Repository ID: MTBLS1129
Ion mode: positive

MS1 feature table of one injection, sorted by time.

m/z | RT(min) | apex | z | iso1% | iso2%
433.968 | 2.95 | 7.7e3 | 2 | 45 | -
434.222 | 2.95 | 7.3e3 | - | - | -
290.945 | 2.95 | 5.7e3 | - | - | -
610.850 | 2.95 | 4.8e3 | 2 | 67 | -
671.812 | 2.95 | 1.1e4 | 2 | 87 | -
626.801 | 2.95 | 6.7e3 | 2 | 65 | -
460.861 | 2.95 | 6.0e3 | 3 | 81 | -
345.897 | 2.95 | 5.1e3 | - | - | -
257.979 | 2.95 | 4.6e3 | - | - | -
654.318 | 2.96 | 5.4e3 | - | - | -
654.566 | 2.96 | 4.9e3 | - | - | -
564.357 | 2.97 | 1.8e4 | - | - | -
569.308 | 2.97 | 1.1e4 | - | - | -
956.588 | 2.98 | 2.3e4 | - | - | -
957.029 | 2.98 | 1.9e4 | - | - | -
837.274 | 2.98 | 1.6e4 | - | - | -
837.148 | 2.98 | 1.2e4 | 2 | 68 | -
612.315 | 2.98 | 3.0e4 | - | - | -
956.739 | 2.98 | 2.8e4 | 1 | 7 | -
956.882 | 2.98 | 2.4e4 | - | - | -
957.018 | 2.98 | 2.0e4 | - | - | -
956.461 | 2.98 | 1.9e4 | 1 | 30 | -
837.398 | 2.98 | 1.5e4 | - | - | -
957.170 | 2.98 | 1.5e4 | - | - | -
276.126 | 2.98 | 1.4e4 | - | - | -
957.310 | 2.98 | 1.1e4 | - | - | -
956.312 | 2.98 | 9.7e3 | 1 | 85 | -
837.023 | 2.98 | 9.5e3 | 2 | 109 | -
837.775 | 2.98 | 7.2e3 | - | - | -
621.648 | 2.98 | 5.4e3 | 3 | 103 | -
836.898 | 2.98 | 5.1e3 | 1 | 73 | -
305.223 | 2.98 | 5.0e3 | - | - | -
962.153 | 2.98 | 4.5e3 | - | - | -
611.968 | 2.99 | 2.0e4 | 1 | 25 | -
459.983 | 2.99 | 1.1e4 | - | - | -
468.967 | 2.99 | 7.0e3 | - | - | -
468.716 | 2.99 | 6.5e3 | 2 | 71 | -
612.641 | 3.00 | 1.2e4 | - | - | -
265.220 | 3.00 | 2.0e4 | - | - | -
617.313 | 3.01 | 9.3e3 | - | - | -
524.785 | 3.01 | 6.8e3 | - | - | -
576.804 | 3.01 | 4.8e3 | - | - | -
126.989 | 3.01 | 5.2e3 | - | - | -
620.821 | 3.01 | 4.6e3 | - | - | -
316.052 | 3.02 | 2.3e4 | - | - | -
198.939 | 3.02 | 2.2e4 | - | - | -
318.876 | 3.02 | 1.5e4 | - | - | -
188.916 | 3.02 | 1.4e4 | - | - | -
273.953 | 3.02 | 1.2e4 | - | - | -
120.078 | 3.02 | 9.8e3 | - | - | -
280.093 | 3.02 | 8.9e3 | - | - | -
259.988 | 3.02 | 8.2e3 | - | - | -
255.945 | 3.02 | 1.5e4 | - | - | -
508.031 | 3.02 | 5.0e3 | - | - | -
608.382 | 3.04 | 1.0e4 | - | - | -
390.547 | 3.04 | 9.2e3 | 3 | 73 | -
218.151 | 3.04 | 6.2e3 | - | - | -
274.137 | 3.04 | 5.8e3 | - | - | -
930.153 | 3.05 | 9.0e3 | - | - | -
587.537 | 3.05 | 7.2e3 | 1 | 24 | -
930.007 | 3.05 | 5.9e3 | - | - | -
927.091 | 3.05 | 1.1e4 | 3 | 136 | -
587.794 | 3.05 | 1.1e4 | - | - | -
695.570 | 3.05 | 9.4e3 | 1 | 49 | -
930.442 | 3.05 | 9.1e3 | - | - | -
930.294 | 3.05 | 8.8e3 | - | - | -
705.307 | 3.05 | 6.2e3 | 2 | 83 | -
930.591 | 3.05 | 5.9e3 | - | - | -
457.004 | 3.05 | 4.4e3 | 2 | 57 | -
930.725 | 3.05 | 4.4e3 | - | - | -
695.826 | 3.06 | 1.4e4 | 2 | 57 | -
696.075 | 3.06 | 1.4e4 | - | - | -
930.432 | 3.06 | 6.2e3 | - | - | -
457.258 | 3.06 | 5.1e3 | - | - | -
564.648 | 3.06 | 4.5e3 | - | - | -
540.043 | 3.06 | 1.3e4 | - | - | -
255.942 | 3.06 | 1.3e4 | - | - | -
539.794 | 3.06 | 1.1e4 | 2 | 85 | -
484.243 | 3.08 | 6.0e3 | 2 | 51 | -
167.549 | 3.08 | 5.0e3 | - | - | -
721.846 | 3.08 | 4.4e3 | - | - | -
481.572 | 3.08 | 1.4e4 | 3 | 47 | -
627.326 | 3.08 | 7.4e3 | 3 | 124 | -
556.983 | 3.08 | 4.7e3 | - | - | -
557.333 | 3.09 | 5.3e3 | - | - | -
652.407 | 3.09 | 6.2e3 | - | - | -
970.439 | 3.09 | 5.8e3 | - | - | -
634.851 | 3.10 | 8.3e3 | 2 | 84 | -
970.771 | 3.10 | 4.6e3 | - | - | -
423.572 | 3.10 | 2.6e4 | 3 | 70 | -
505.592 | 3.10 | 2.4e4 | 3 | 77 | -
757.878 | 3.10 | 7.9e3 | 2 | 96 | -
590.822 | 3.10 | 5.6e3 | - | - | -
486.584 | 3.10 | 5.5e3 | 3 | 72 | -
388.932 | 3.10 | 5.0e3 | - | - | -
443.009 | 3.10 | 4.8e3 | - | - | -
548.050 | 3.11 | 5.1e3 | - | - | -
243.206 | 3.11 | 1.7e4 | 1 | 15 | -
236.999 | 3.11 | 6.0e3 | - | - | -
506.266 | 3.12 | 1.2e4 | 2 | 54 | -
674.683 | 3.12 | 6.0e3 | 3 | 91 | -
506.520 | 3.12 | 1.1e4 | - | - | -
326.827 | 3.12 | 9.8e3 | 3 | 62 | -
489.734 | 3.12 | 8.4e3 | 2 | 59 | -
680.353 | 3.12 | 6.2e3 | 1 | 49 | -
504.265 | 3.13 | 7.5e3 | 3 | 85 | -
545.256 | 3.14 | 1.6e4 | - | - | -
273.166 | 3.14 | 1.4e4 | - | - | -
545.004 | 3.14 | 1.2e4 | 2 | 83 | -
726.329 | 3.14 | 7.2e3 | 3 | 98 | -
752.640 | 3.14 | 4.4e3 | - | - | -
436.410 | 3.15 | 4.6e3 | - | - | -
239.088 | 3.15 | 3.0e4 | - | - | -
622.321 | 3.15 | 7.3e3 | - | - | -
622.123 | 3.15 | 5.5e3 | - | - | -
229.139 | 3.16 | 1.5e4 | 1 | 15 | -
840.443 | 3.16 | 8.8e3 | 1 | 42 | -
439.699 | 3.16 | 9.0e3 | - | - | -
460.252 | 3.16 | 6.4e3 | - | - | -
241.105 | 3.17 | 1.4e4 | - | - | -
204.104 | 3.17 | 6.2e3 | - | - | -
310.178 | 3.17 | 5.2e3 | - | - | -
185.023 | 3.17 | 4.5e3 | - | - | -
612.879 | 3.19 | 9.8e3 | 2 | 62 | -
298.038 | 3.19 | 4.7e3 | - | - | -
574.063 | 3.20 | 1.2e4 | 2 | 82 | -
543.288 | 3.20 | 6.7e3 | 3 | 101 | -
583.798 | 3.20 | 4.7e3 | - | - | -
286.227 | 3.20 | 2.3e4 | 2 | 37 | -
574.310 | 3.20 | 1.5e4 | - | - | -
765.080 | 3.20 | 5.8e3 | 3 | 164 | -
574.818 | 3.20 | 5.0e3 | - | - | -
188.068 | 3.20 | 4.6e3 | - | - | -
581.321 | 3.20 | 4.5e3 | - | - | -
799.310 | 3.21 | 7.4e3 | - | - | -
913.215 | 3.21 | 6.4e3 | - | - | -
710.500 | 3.21 | 5.2e3 | - | - | -
799.191 | 3.21 | 7.2e3 | - | - | -
710.384 | 3.21 | 5.4e3 | - | - | -
710.729 | 3.21 | 4.8e3 | - | - | -
913.501 | 3.21 | 4.6e3 | - | - | -
799.439 | 3.22 | 5.2e3 | - | - | -
239.966 | 3.23 | 8.6e3 | - | - | -
560.971 | 3.23 | 5.5e3 | 3 | 74 | -
633.342 | 3.23 | 1.5e4 | - | - | -
236.999 | 3.23 | 6.1e3 | - | - | -
633.944 | 3.23 | 4.6e3 | - | - | -
641.131 | 3.23 | 4.4e3 | - | - | -
431.709 | 3.24 | 1.6e4 | 2 | 54 | -
633.540 | 3.24 | 1.3e4 | - | - | -
633.140 | 3.24 | 9.0e3 | - | - | -
791.920 | 3.24 | 8.7e3 | - | - | -
791.169 | 3.24 | 8.3e3 | 2 | 153 | -
633.740 | 3.24 | 8.2e3 | - | - | -
645.344 | 3.25 | 6.5e3 | 2 | 111 | -
860.451 | 3.25 | 5.3e3 | - | - | -
126.989 | 3.25 | 5.2e3 | - | - | -
232.169 | 3.25 | 4.5e3 | - | - | -
622.339 | 3.26 | 5.7e3 | - | - | -
218.974 | 3.26 | 4.9e3 | - | - | -
259.199 | 3.26 | 2.3e4 | - | - | -
203.063 | 3.26 | 1.2e4 | - | - | -
553.777 | 3.28 | 1.8e4 | 2 | 35 | -
288.197 | 3.28 | 5.6e3 | - | - | -
274.178 | 3.28 | 5.6e3 | - | - | -
553.783 | 3.28 | 2.1e4 | - | - | -
553.532 | 3.28 | 1.7e4 | 2 | 76 | -
255.942 | 3.28 | 1.3e4 | - | - | -
737.702 | 3.28 | 7.6e3 | 3 | 112 | -
218.148 | 3.28 | 5.2e3 | - | - | -
515.793 | 3.28 | 4.5e3 | 2 | 52 | -
177.953 | 3.29 | 6.5e3 | - | - | -
631.339 | 3.29 | 6.4e3 | - | - | -
149.043 | 3.29 | 5.5e3 | - | - | -
631.093 | 3.29 | 4.6e3 | 2 | 94 | -
315.075 | 3.30 | 4.7e3 | - | - | -
299.108 | 3.30 | 3.4e4 | 1 | 14 | -
126.994 | 3.30 | 5.4e3 | - | - | -
774.349 | 3.31 | 1.7e4 | 1 | 27 | -
425.626 | 3.31 | 1.4e4 | 2 | 39 | -
796.327 | 3.31 | 9.7e3 | - | - | -
398.666 | 3.31 | 8.4e3 | 2 | 50 | -
812.297 | 3.31 | 8.2e3 | 1 | 35 | -
732.388 | 3.31 | 6.8e3 | - | - | -
643.256 | 3.31 | 8.2e3 | 1 | 36 | -
557.313 | 3.31 | 6.5e3 | 2 | 37 | -
417.636 | 3.31 | 5.4e3 | 2 | 60 | -
285.131 | 3.32 | 1.3e4 | - | - | -
996.713 | 3.32 | 6.7e3 | - | - | -
576.481 | 3.32 | 4.9e3 | - | - | -
830.677 | 3.32 | 1.4e4 | - | - | -
576.312 | 3.32 | 7.2e3 | 3 | 96 | -
857.578 | 3.32 | 5.0e3 | - | - | -
824.410 | 3.32 | 4.6e3 | - | - | -
705.315 | 3.33 | 3.5e4 | - | - | -
766.705 | 3.33 | 1.7e4 | - | - | -
185.113 | 3.33 | 1.7e4 | - | - | -
939.850 | 3.33 | 1.5e4 | - | - | -
712.081 | 3.33 | 1.5e4 | - | - | -
712.224 | 3.33 | 1.1e4 | - | - | -
